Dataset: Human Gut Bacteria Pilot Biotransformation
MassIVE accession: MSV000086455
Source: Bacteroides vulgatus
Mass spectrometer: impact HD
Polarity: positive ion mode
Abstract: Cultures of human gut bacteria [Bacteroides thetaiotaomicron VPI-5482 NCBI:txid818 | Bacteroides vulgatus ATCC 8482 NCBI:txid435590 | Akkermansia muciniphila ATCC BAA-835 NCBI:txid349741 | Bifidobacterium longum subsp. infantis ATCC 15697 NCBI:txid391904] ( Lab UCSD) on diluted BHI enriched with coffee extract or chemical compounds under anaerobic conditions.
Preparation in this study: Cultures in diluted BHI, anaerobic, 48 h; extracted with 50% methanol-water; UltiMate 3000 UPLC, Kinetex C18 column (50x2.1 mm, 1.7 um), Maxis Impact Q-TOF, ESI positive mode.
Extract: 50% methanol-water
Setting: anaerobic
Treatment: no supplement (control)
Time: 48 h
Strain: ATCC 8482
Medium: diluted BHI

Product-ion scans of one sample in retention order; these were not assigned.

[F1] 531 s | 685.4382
685.438 / 100%

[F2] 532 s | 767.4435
687.446 / 14%
686.441 / 47%
685.437 / 100%

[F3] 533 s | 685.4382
685.438 / 100%

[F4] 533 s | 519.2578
519.258 / 100%
517.369 / 3%
517.295 / 3%
516.443 / 1%
437.197 / 3%
337.104 / 1%
251.120 / 1%
209.049 / 1%
195.070 / 2%
193.058 / 2%
186.963 / 3%
184.858 / 2%
176.034 / 3%
155.031 / 2%
142.900 / 1%
122.995 / 3%
121.019 / 1%
102.965 / 1%

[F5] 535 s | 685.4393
685.439 / 100%

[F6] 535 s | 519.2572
519.259 / 100%
517.411 / 3%
517.284 / 2%
443.216 / 1%
313.145 / 1%
295.139 / 2%
263.098 / 2%
233.051 / 1%
193.055 / 2%
175.002 / 2%
172.947 / 1%
132.945 / 2%
104.943 / 2%

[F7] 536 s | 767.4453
687.443 / 13%
686.442 / 59%
685.439 / 100%
102.077 / 5%

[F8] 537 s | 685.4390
685.438 / 100%

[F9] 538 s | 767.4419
687.444 / 12%
686.444 / 45%
685.440 / 100%

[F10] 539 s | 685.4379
685.438 / 100%

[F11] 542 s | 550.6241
550.626 / 100%
468.262 / 2%
369.144 / 1%
325.150 / 2%
304.959 / 3%
303.098 / 1%
298.330 / 2%
251.064 / 2%
217.053 / 2%
197.047 / 2%
196.960 / 2%
193.053 / 2%
175.006 / 1%
172.944 / 2%
153.017 / 2%
137.018 / 2%
132.947 / 2%
122.997 / 3%
104.949 / 2%
64.917 / 2%

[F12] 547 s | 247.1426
189.082 / 6%
184.856 / 10%
164.976 / 6%
148.048 / 23%
125.044 / 11%
124.043 / 100%
107.012 / 9%
104.944 / 14%
83.004 / 5%
80.890 / 5%

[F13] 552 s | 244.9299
184.857 / 35%
182.867 / 6%
165.078 / 10%
162.870 / 5%
148.048 / 26%
124.043 / 100%
107.015 / 6%
104.944 / 9%

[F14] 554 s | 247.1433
189.080 / 5%
184.855 / 10%
166.971 / 7%
165.079 / 10%
148.048 / 19%
124.043 / 100%
107.013 / 12%
80.892 / 5%

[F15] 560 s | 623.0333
623.033 / 38%
558.013 / 7%
541.001 / 5%
540.002 / 29%
477.983 / 9%
475.987 / 4%
413.968 / 5%
392.981 / 8%
351.945 / 5%
310.975 / 5%
308.866 / 4%
268.978 / 5%
254.960 / 5%
228.958 / 100%
214.940 / 14%
186.964 / 9%
184.853 / 5%

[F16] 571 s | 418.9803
268.974 / 5%
254.960 / 10%
186.963 / 46%
176.034 / 5%
172.946 / 9%
104.944 / 100%

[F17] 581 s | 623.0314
623.031 / 100%
558.014 / 24%
541.005 / 9%
540.002 / 74%
477.984 / 27%
475.988 / 14%
457.975 / 5%
455.981 / 12%
415.964 / 10%
413.968 / 9%
393.960 / 12%
353.943 / 4%
351.947 / 6%
331.940 / 7%
289.925 / 6%

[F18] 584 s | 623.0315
623.032 / 100%
558.014 / 25%
541.005 / 10%
540.004 / 72%
477.984 / 24%
475.989 / 14%
457.980 / 4%
455.980 / 14%
415.965 / 9%
413.968 / 10%
393.959 / 14%
351.946 / 6%
331.940 / 6%

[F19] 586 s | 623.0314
623.032 / 100%
559.018 / 4%
558.015 / 25%
541.008 / 7%
540.004 / 74%
477.983 / 33%
475.986 / 14%
457.974 / 4%
455.980 / 13%
415.963 / 11%
413.968 / 10%
393.960 / 14%
353.941 / 4%
351.946 / 5%
331.938 / 7%
289.925 / 4%

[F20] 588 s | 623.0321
623.032 / 100%
558.014 / 24%
541.002 / 8%
540.003 / 75%
477.983 / 29%
475.987 / 18%
457.976 / 4%
455.979 / 12%
415.961 / 9%
413.967 / 10%
393.960 / 14%
351.948 / 6%
331.938 / 6%

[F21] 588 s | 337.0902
337.090 / 20%
310.981 / 5%
293.969 / 6%
292.967 / 100%
276.919 / 7%
274.954 / 45%
270.960 / 6%
256.946 / 14%
252.948 / 17%
234.937 / 10%
216.925 / 9%
215.959 / 38%
212.928 / 5%
197.945 / 39%
179.932 / 14%
176.902 / 6%
152.969 / 11%
134.954 / 10%
116.940 / 33%
110.025 / 14%
101.900 / 18%
98.926 / 33%

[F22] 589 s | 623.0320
623.032 / 100%
558.015 / 24%
541.004 / 9%
540.004 / 76%
477.983 / 29%
475.988 / 15%
455.982 / 14%
415.962 / 10%
413.967 / 10%
393.959 / 14%
353.940 / 4%
351.947 / 4%
331.938 / 7%

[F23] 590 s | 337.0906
337.090 / 43%
293.972 / 10%
292.968 / 100%
274.955 / 48%
256.942 / 24%
252.947 / 25%
234.936 / 9%
218.946 / 12%
216.921 / 13%
215.959 / 55%
212.927 / 9%
197.944 / 66%
179.932 / 34%
176.902 / 11%
155.946 / 8%
152.968 / 9%
134.953 / 11%
119.916 / 15%
116.942 / 31%
110.024 / 13%
101.900 / 44%
98.925 / 45%

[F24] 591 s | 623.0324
623.032 / 100%
559.014 / 4%
558.014 / 27%
541.004 / 8%
540.002 / 73%
477.983 / 31%
475.986 / 17%
457.977 / 5%
455.980 / 11%
415.963 / 11%
413.965 / 9%
393.961 / 15%
353.940 / 4%
351.947 / 5%
331.939 / 7%
291.920 / 4%
289.925 / 4%

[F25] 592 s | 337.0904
337.092 / 47%
292.967 / 100%
276.922 / 10%
274.956 / 49%
256.942 / 33%
252.949 / 29%
250.951 / 12%
234.936 / 17%
232.941 / 12%
217.952 / 9%
215.958 / 90%
197.944 / 75%
194.914 / 13%
181.935 / 9%
179.932 / 48%
176.903 / 14%
134.954 / 26%
119.916 / 24%
116.941 / 38%
110.025 / 13%
101.900 / 40%
98.926 / 68%

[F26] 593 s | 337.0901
337.089 / 40%
292.965 / 80%
274.953 / 52%
256.939 / 22%
252.946 / 14%
250.947 / 12%
234.936 / 10%
216.958 / 7%
215.957 / 100%
198.954 / 8%
197.944 / 77%
192.930 / 10%
179.931 / 36%
176.901 / 9%
172.910 / 9%
137.931 / 11%
134.956 / 12%
119.915 / 21%
116.941 / 27%
110.026 / 20%
101.900 / 29%
98.925 / 46%
